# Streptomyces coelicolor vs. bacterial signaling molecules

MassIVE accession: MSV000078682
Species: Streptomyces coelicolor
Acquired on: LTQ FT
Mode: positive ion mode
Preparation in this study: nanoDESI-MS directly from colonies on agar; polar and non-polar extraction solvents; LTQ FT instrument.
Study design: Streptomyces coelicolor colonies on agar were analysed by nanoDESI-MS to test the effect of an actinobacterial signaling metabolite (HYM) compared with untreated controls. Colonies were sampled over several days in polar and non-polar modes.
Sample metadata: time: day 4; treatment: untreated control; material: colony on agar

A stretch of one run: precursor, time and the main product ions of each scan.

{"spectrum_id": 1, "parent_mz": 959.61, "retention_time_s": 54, "peaks": [[329.15,0.12],[473.20,0.28],[509.21,0.53],[779.38,1.00],[780.32,0.23],[781.50,0.04],[815.34,0.40],[816.34,0.23],[820.60,0.04],[913.55,0.07],[940.37,0.32],[941.10,0.16],[941.67,0.12],[942.28,0.15]]}

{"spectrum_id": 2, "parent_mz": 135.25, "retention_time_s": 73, "peaks": [[72.84,0.44],[88.85,1.00],[93.84,0.08],[106.88,0.16],[116.92,0.67]]}

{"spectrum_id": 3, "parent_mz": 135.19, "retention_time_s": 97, "peaks": [[72.86,0.41],[80.88,0.06],[88.85,1.00],[93.87,0.05],[106.88,0.22],[116.88,0.68]]}

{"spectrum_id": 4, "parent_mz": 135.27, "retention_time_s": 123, "peaks": [[72.81,0.46],[88.84,1.00],[93.87,0.13],[106.94,0.16],[116.90,0.68]]}

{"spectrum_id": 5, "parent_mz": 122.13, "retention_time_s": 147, "peaks": [[56.87,0.08],[66.88,0.06],[78.91,0.24],[79.88,0.07],[80.90,0.46],[92.86,1.00],[93.90,0.25],[94.97,0.58],[102.92,0.10],[104.00,0.05],[104.92,0.38]]}

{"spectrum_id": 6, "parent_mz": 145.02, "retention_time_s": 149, "peaks": [[70.90,0.08],[84.90,0.12],[88.02,0.04],[88.91,0.05],[96.90,0.08],[97.87,0.15],[98.90,0.08],[103.00,0.07],[108.95,0.10],[115.00,0.04],[116.01,0.06],[117.00,0.11],[125.87,0.38],[126.90,1.00],[127.98,0.04]]}

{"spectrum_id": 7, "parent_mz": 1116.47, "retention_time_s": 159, "peaks": [[738.36,0.08],[754.32,0.05],[900.61,0.07],[934.77,0.04],[998.33,0.26],[1056.72,0.08],[1057.32,0.12],[1067.19,0.08],[1080.10,0.12],[1082.82,0.06],[1084.01,0.82],[1084.75,1.00],[1098.55,0.06],[1102.24,0.05]]}

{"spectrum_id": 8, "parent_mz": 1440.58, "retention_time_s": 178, "peaks": [[1248.51,0.12],[1271.14,0.04],[1281.50,0.04],[1285.23,0.04],[1291.22,0.05],[1306.04,0.05],[1318.95,0.06],[1320.39,0.12],[1321.05,0.44],[1321.94,1.00],[1323.06,0.61],[1323.91,0.18],[1351.22,0.07],[1368.05,0.05],[1379.95,0.05],[1402.94,0.23],[1403.68,0.04],[1408.05,0.06]]}

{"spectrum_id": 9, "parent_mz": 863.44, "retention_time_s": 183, "peaks": [[394.36,0.11],[744.49,0.14],[745.49,1.00],[746.58,0.16]]}

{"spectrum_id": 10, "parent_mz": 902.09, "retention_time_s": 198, "peaks": [[392.33,0.08],[393.31,0.08],[394.37,0.28],[432.45,0.06],[463.35,0.08],[631.60,0.04],[633.49,0.04],[653.05,0.04],[783.53,0.32],[784.22,0.05],[784.73,0.30],[785.46,0.07],[842.23,0.04],[855.77,0.04],[856.60,0.16],[857.13,0.06],[858.59,0.11],[867.68,0.04],[882.70,1.00],[883.75,0.86],[884.96,0.58]]}

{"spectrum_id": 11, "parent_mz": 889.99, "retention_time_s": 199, "peaks": [[319.09,0.04],[392.32,0.16],[394.23,0.10],[490.45,0.04],[520.59,0.09],[667.86,0.08],[672.59,0.08],[768.68,0.07],[769.55,0.04],[771.55,0.50],[842.41,0.08],[843.23,0.11],[844.39,0.33],[854.09,0.04],[860.59,0.08],[870.63,1.00],[871.30,0.65],[871.95,0.52],[872.62,0.31]]}

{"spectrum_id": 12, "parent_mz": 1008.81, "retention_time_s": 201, "peaks": [[392.50,0.11],[491.25,0.22],[531.78,0.09],[557.12,0.35],[614.14,0.09],[665.34,0.22],[681.69,0.09],[829.23,0.18],[860.59,0.11],[862.23,0.11],[889.66,0.51],[890.55,0.54],[891.14,0.11],[891.67,0.65],[892.35,0.31],[960.82,0.16],[971.04,0.10],[988.79,0.62],[989.64,1.00],[990.62,0.84],[991.31,0.52],[991.87,0.44]]}

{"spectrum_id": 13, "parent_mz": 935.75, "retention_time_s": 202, "peaks": [[395.36,0.06],[499.55,0.06],[531.45,0.06],[623.36,0.06],[817.39,0.51],[861.91,0.07],[889.18,0.06],[916.38,1.00],[917.12,0.82],[917.86,0.74],[918.82,0.85]]}

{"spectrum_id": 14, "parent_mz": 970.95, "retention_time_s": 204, "peaks": [[465.14,0.11],[602.76,0.13],[852.86,0.47],[853.45,0.34],[854.09,1.00],[928.00,0.05],[951.87,0.58],[952.68,0.47],[954.01,0.21]]}

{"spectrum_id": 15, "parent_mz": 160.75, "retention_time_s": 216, "peaks": [[105.01,0.07],[113.96,0.13],[114.93,0.13],[117.01,0.39],[119.02,0.18],[129.01,0.22],[132.11,0.21],[133.01,0.44],[142.00,0.31],[142.98,1.00]]}

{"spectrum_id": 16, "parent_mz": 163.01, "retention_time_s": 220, "peaks": [[59.90,0.85],[101.99,0.37],[102.94,1.00],[105.04,0.05],[118.09,0.14],[121.01,0.16],[135.13,0.07],[144.13,0.24],[145.05,0.36],[146.00,0.09]]}

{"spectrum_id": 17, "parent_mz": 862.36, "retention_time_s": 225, "peaks": [[743.51,0.41],[744.51,1.00],[745.55,0.11]]}

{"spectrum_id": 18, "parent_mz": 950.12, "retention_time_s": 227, "peaks": [[715.51,0.32],[832.05,1.00],[832.62,0.29]]}

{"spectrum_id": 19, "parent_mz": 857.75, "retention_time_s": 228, "peaks": [[302.97,0.42],[739.35,1.00],[740.12,0.27],[741.19,0.12],[838.69,0.09],[839.36,0.07]]}

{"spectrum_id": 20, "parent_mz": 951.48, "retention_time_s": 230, "peaks": [[715.49,0.05],[716.57,0.11],[832.14,0.42],[833.28,1.00],[933.64,0.05]]}

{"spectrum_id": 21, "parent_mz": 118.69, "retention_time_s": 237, "peaks": [[57.85,1.00],[58.81,0.74],[71.87,0.16]]}

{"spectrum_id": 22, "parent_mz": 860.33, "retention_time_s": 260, "peaks": [[741.53,0.11],[742.55,0.12],[743.49,1.00]]}

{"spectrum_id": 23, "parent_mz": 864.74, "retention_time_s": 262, "peaks": [[523.23,0.05],[561.96,0.05],[717.05,1.00],[718.12,0.44],[746.37,0.22],[747.07,0.28],[748.05,0.18]]}

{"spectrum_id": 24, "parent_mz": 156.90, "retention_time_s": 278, "peaks": [[71.21,0.08],[74.29,0.58],[97.20,0.21],[112.01,1.00],[129.82,0.16]]}

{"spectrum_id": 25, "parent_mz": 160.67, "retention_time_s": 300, "peaks": [[100.92,0.20],[114.09,0.58],[115.00,0.20],[130.09,0.05],[131.97,1.00],[143.09,0.53],[144.18,0.30]]}

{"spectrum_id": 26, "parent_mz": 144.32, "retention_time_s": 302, "peaks": [[86.09,0.05],[96.81,1.00],[97.93,0.26],[101.06,0.28],[102.01,0.06],[128.07,0.59]]}

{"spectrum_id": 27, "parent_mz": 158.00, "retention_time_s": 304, "peaks": [[73.92,0.16],[75.02,0.08],[98.78,0.05],[111.91,0.22],[112.91,0.69],[113.88,1.00],[131.94,0.05]]}

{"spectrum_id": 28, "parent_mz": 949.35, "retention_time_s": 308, "peaks": [[394.18,0.04],[453.27,0.17],[545.31,0.08],[606.18,0.11],[631.25,0.24],[726.13,0.23],[776.36,0.04],[802.29,0.26],[826.04,0.08],[831.17,1.00],[832.00,0.04],[833.18,0.07],[930.59,0.24],[931.55,0.33]]}

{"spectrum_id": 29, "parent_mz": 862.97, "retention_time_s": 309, "peaks": [[743.55,0.14],[744.50,1.00],[745.50,0.31]]}

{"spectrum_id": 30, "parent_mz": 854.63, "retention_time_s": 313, "peaks": [[485.09,0.11],[706.98,0.13],[736.53,0.12],[737.48,1.00]]}

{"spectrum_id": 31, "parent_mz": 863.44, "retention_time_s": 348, "peaks": [[743.68,0.05],[744.41,0.24],[745.53,1.00],[746.59,0.20]]}

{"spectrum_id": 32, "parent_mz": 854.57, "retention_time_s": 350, "peaks": [[286.97,0.18],[485.09,0.04],[707.08,0.10],[736.46,0.41],[737.53,1.00],[738.61,0.15],[810.14,0.04],[836.13,0.05]]}

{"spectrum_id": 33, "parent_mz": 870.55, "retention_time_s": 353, "peaks": [[303.01,0.87],[501.06,0.63],[572.27,0.06],[648.27,0.06],[648.95,0.13],[667.00,0.05],[698.18,0.05],[723.06,1.00],[724.19,0.50],[725.09,0.05],[752.64,0.48],[753.57,0.42],[780.18,0.05],[839.59,0.10],[850.99,0.19],[852.45,0.06],[853.22,0.12]]}

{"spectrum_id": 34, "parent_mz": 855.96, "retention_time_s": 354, "peaks": [[286.99,0.20],[303.00,0.04],[671.20,0.06],[737.57,1.00],[738.53,0.52],[739.52,0.04],[838.00,0.04]]}

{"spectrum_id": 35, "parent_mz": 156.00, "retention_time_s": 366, "peaks": [[71.12,0.04],[71.98,0.05],[73.46,0.07],[74.55,0.42],[75.33,0.13],[76.20,0.19],[77.22,0.04],[97.56,0.13],[98.39,0.04],[99.24,0.06],[100.33,0.03],[112.12,0.74],[112.79,0.59],[130.14,0.07],[130.76,0.11],[156.03,1.00]]}

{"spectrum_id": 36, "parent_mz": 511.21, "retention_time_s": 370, "peaks": [[329.03,0.10],[330.01,0.19],[331.12,0.10],[365.16,0.05],[392.31,0.10],[393.32,0.45],[394.30,1.00],[475.19,0.11],[476.18,0.30],[477.13,0.08],[492.10,0.20],[493.13,0.09],[494.13,0.06]]}

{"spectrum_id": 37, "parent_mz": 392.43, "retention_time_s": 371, "peaks": [[161.11,0.24],[175.15,0.16],[176.07,0.15],[213.20,0.10],[230.23,0.15],[231.29,0.11],[238.21,0.28],[239.09,0.14],[252.11,0.21],[253.09,0.30],[253.98,0.11],[263.09,0.11],[266.15,0.11],[281.27,0.12],[295.29,0.15],[296.02,0.36],[307.24,0.11],[348.27,0.10],[361.33,0.14],[376.29,0.20],[377.43,0.34],[378.36,1.00]]}

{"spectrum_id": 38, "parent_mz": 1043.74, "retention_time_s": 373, "peaks": [[701.13,0.49],[821.04,0.30],[857.54,0.51],[873.41,0.49],[874.34,0.15],[896.15,0.27],[896.96,0.53],[897.61,0.20],[900.40,0.12],[910.95,0.13],[913.81,0.14],[922.87,0.14],[925.16,0.43],[926.01,0.81],[927.05,0.35],[961.69,0.16],[969.82,0.18],[970.62,0.19],[985.41,0.11],[1024.85,1.00],[1025.55,0.41],[1026.09,0.19]]}

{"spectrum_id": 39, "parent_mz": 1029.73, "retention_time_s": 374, "peaks": [[474.22,0.10],[615.10,0.13],[615.67,0.09],[705.26,0.12],[807.05,0.34],[822.19,0.19],[827.08,0.15],[838.42,0.08],[843.69,0.24],[845.19,0.15],[849.19,0.30],[859.57,0.65],[860.54,0.11],[867.14,0.15],[907.62,0.24],[912.00,0.33],[938.64,0.13],[969.21,0.77],[985.41,0.10],[1010.37,0.27],[1011.28,1.00],[1012.21,0.32]]}

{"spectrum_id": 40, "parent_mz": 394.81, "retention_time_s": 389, "peaks": [[161.06,0.07],[175.03,0.06],[232.23,0.05],[238.09,0.31],[239.11,0.23],[240.07,0.05],[252.13,0.21],[253.16,0.15],[362.28,0.09],[377.30,0.07],[378.27,0.11],[379.26,1.00],[380.27,0.26]]}

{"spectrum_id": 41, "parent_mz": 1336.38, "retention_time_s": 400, "peaks": [[872.39,0.04],[975.32,0.06],[992.83,0.05],[1012.12,1.00],[1013.23,0.33],[1151.30,0.07],[1187.66,0.10],[1188.30,0.04],[1189.11,0.11],[1189.80,0.07],[1217.16,0.06],[1217.96,0.05],[1238.21,0.05],[1290.62,0.05]]}

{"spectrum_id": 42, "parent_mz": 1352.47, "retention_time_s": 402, "peaks": [[872.26,0.06],[888.36,0.08],[990.01,0.14],[1028.09,1.00],[1029.15,0.28],[1108.23,0.08],[1203.96,0.04],[1205.05,0.07],[1254.15,0.06],[1307.45,0.08],[1334.31,0.05]]}

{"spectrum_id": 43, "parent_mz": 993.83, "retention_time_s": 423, "peaks": [[475.19,0.77],[476.29,0.06],[541.16,1.00],[542.05,0.10],[543.18,0.10],[813.24,0.53],[814.32,0.13],[875.90,0.08],[876.73,0.04],[919.59,0.06],[948.20,0.06],[975.24,0.10]]}

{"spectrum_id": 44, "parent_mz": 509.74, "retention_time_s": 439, "peaks": [[208.96,0.06],[311.07,0.05],[329.11,0.93],[330.10,0.12],[364.11,0.14],[365.09,0.33],[392.29,0.18],[445.25,0.07],[475.17,1.00],[476.16,0.19],[491.13,0.61],[492.12,0.15]]}

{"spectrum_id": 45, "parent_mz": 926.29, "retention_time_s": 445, "peaks": [[509.93,0.36],[510.74,0.35],[511.87,0.58],[702.91,0.32],[703.96,0.51],[741.02,0.30],[763.13,0.23],[777.97,0.39],[779.06,0.62],[779.99,0.37],[795.22,0.21],[805.29,0.24],[806.01,0.26],[806.92,0.25],[807.91,0.34],[808.65,0.40],[850.98,0.39],[865.11,0.26],[879.95,0.26],[906.89,1.00],[907.83,0.98],[909.00,0.67]]}

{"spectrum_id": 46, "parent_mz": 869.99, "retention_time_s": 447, "peaks": [[500.96,0.41],[590.99,0.06],[630.05,0.06],[647.98,0.44],[648.94,0.09],[706.00,0.05],[708.09,0.09],[722.09,0.06],[723.09,1.00],[724.08,0.25],[741.09,0.10],[752.20,0.26],[753.19,0.12],[810.00,0.11],[825.59,0.04],[850.97,0.25],[852.00,0.17],[852.80,0.16]]}

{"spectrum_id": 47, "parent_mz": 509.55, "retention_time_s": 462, "peaks": [[329.02,0.20],[365.06,0.07],[392.27,1.00],[475.12,0.23],[491.19,0.13]]}

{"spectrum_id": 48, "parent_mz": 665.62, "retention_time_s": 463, "peaks": [[341.12,0.10],[465.16,0.17],[476.21,0.10],[477.27,0.10],[478.11,0.11],[480.27,0.12],[493.13,0.21],[505.20,0.10],[520.23,0.14],[523.21,1.00],[524.19,0.16],[538.21,0.20],[550.38,0.20],[567.34,0.17],[590.28,0.35],[605.19,0.85],[606.39,0.25],[619.34,0.54],[620.27,0.19],[623.29,0.10],[647.24,0.83],[648.36,0.31]]}

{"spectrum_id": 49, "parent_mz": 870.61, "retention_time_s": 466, "peaks": [[501.06,0.52],[502.14,0.06],[528.18,0.08],[722.19,0.12],[723.12,1.00],[724.09,0.30],[752.64,0.11],[753.64,0.46],[851.04,0.06]]}

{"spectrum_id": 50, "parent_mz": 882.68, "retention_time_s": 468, "peaks": [[538.90,0.17],[548.93,0.22],[608.99,0.10],[628.45,0.12],[697.18,0.10],[712.10,0.35],[713.14,0.12],[713.87,0.07],[720.00,0.09],[734.11,0.30],[735.14,0.46],[735.96,0.08],[751.99,0.19],[764.19,0.11],[784.23,0.08],[808.14,0.07],[836.41,0.08],[845.00,0.09],[845.91,0.10],[863.14,0.44],[864.12,1.00],[865.11,0.35]]}

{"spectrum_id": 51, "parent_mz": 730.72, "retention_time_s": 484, "peaks": [[509.10,0.18],[512.36,0.05],[568.18,0.05],[582.09,0.04],[598.14,0.09],[603.00,0.05],[611.36,0.06],[612.23,0.66],[613.46,0.19],[617.00,0.04],[671.00,0.16],[686.04,0.09],[711.54,0.34],[712.08,1.00],[713.04,0.97],[713.73,0.05]]}

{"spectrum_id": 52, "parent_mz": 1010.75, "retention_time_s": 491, "peaks": [[394.42,0.12],[491.16,0.45],[557.01,1.00],[558.13,0.18],[559.15,0.14],[668.19,0.07],[829.15,0.74],[830.15,0.24],[831.19,0.22],[863.26,0.07],[892.03,0.21],[892.92,0.10],[893.92,0.07],[920.23,0.06],[936.91,0.09],[950.13,0.06],[963.99,0.08],[973.96,0.09],[990.89,0.15],[991.39,0.19],[992.31,0.11],[993.50,0.07]]}

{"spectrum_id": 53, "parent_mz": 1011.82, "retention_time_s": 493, "peaks": [[394.41,1.00],[395.31,0.86],[491.24,0.30],[492.20,0.24],[556.99,0.48],[558.17,0.51],[559.11,0.42],[829.13,0.22],[830.14,0.86],[831.21,0.60],[843.46,0.20],[865.08,0.20],[892.33,0.19],[893.21,0.20],[953.15,0.19],[964.94,0.19],[967.23,0.19],[991.98,0.46],[992.51,0.28],[993.07,0.21],[993.62,0.20],[994.22,0.25]]}

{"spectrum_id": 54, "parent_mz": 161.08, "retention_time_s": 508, "peaks": [[59.94,0.37],[83.97,0.14],[100.99,0.36],[102.87,0.09],[113.81,0.22],[115.00,0.13],[116.09,0.06],[130.09,0.09],[131.94,1.00],[133.01,0.12],[143.04,0.24],[144.11,0.18]]}

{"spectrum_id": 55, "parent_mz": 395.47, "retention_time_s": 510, "peaks": [[161.02,0.06],[174.96,0.05],[232.20,0.06],[238.06,0.30],[239.07,0.21],[240.04,0.05],[252.10,0.20],[253.12,0.14],[362.27,0.08],[377.27,0.08],[378.27,0.05],[379.26,1.00],[380.25,0.26]]}

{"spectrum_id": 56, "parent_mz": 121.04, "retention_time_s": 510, "peaks": [[58.87,0.11],[73.95,0.11],[92.92,0.06],[102.02,1.00],[102.96,0.09]]}

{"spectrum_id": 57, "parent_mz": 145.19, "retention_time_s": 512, "peaks": [[85.98,0.12],[96.99,0.06],[97.96,0.22],[101.99,0.06],[127.94,1.00]]}

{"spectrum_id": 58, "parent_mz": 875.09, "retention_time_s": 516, "peaks": [[392.34,0.20],[394.34,0.24],[728.11,0.06],[756.50,0.10],[757.49,1.00],[758.45,0.05]]}

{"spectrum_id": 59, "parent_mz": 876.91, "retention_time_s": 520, "peaks": [[392.31,0.08],[393.43,0.07],[394.38,0.11],[653.94,0.12],[729.10,0.05],[729.91,0.13],[757.62,0.14],[758.57,0.89],[759.52,1.00]]}

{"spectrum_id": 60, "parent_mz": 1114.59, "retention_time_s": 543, "peaks": [[796.96,0.08],[950.09,0.11],[966.95,0.07],[967.98,1.00],[1081.25,0.18]]}

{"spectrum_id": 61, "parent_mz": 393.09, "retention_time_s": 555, "peaks": [[161.21,0.11],[175.20,0.23],[230.28,0.16],[238.20,0.24],[239.22,0.17],[252.22,0.40],[253.23,0.19],[278.21,0.05],[280.26,0.06],[281.26,0.08],[292.19,0.08],[294.23,0.07],[295.26,0.44],[296.21,0.06],[306.25,0.08],[320.22,0.08],[334.29,0.07],[360.34,0.12],[375.31,0.11],[377.35,1.00],[378.28,0.19],[379.27,0.19]]}

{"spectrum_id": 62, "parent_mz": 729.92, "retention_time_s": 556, "peaks": [[319.19,1.00],[320.31,0.15],[329.40,0.04],[401.23,0.63],[402.21,0.12],[410.80,0.05],[411.30,0.84],[412.26,0.21],[519.33,0.42],[520.36,0.11],[529.41,0.60],[530.55,0.14],[610.48,0.06],[611.37,0.87],[612.38,0.24],[711.44,0.29],[712.42,0.12]]}

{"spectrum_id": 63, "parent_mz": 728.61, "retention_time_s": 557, "peaks": [[319.20,1.00],[401.20,0.63],[409.27,0.12],[410.36,0.04],[411.25,0.81],[519.36,0.33],[527.38,0.10],[528.49,0.05],[529.42,0.59],[609.41,0.15],[610.35,0.08],[611.35,0.65],[627.38,0.05],[711.55,0.19]]}
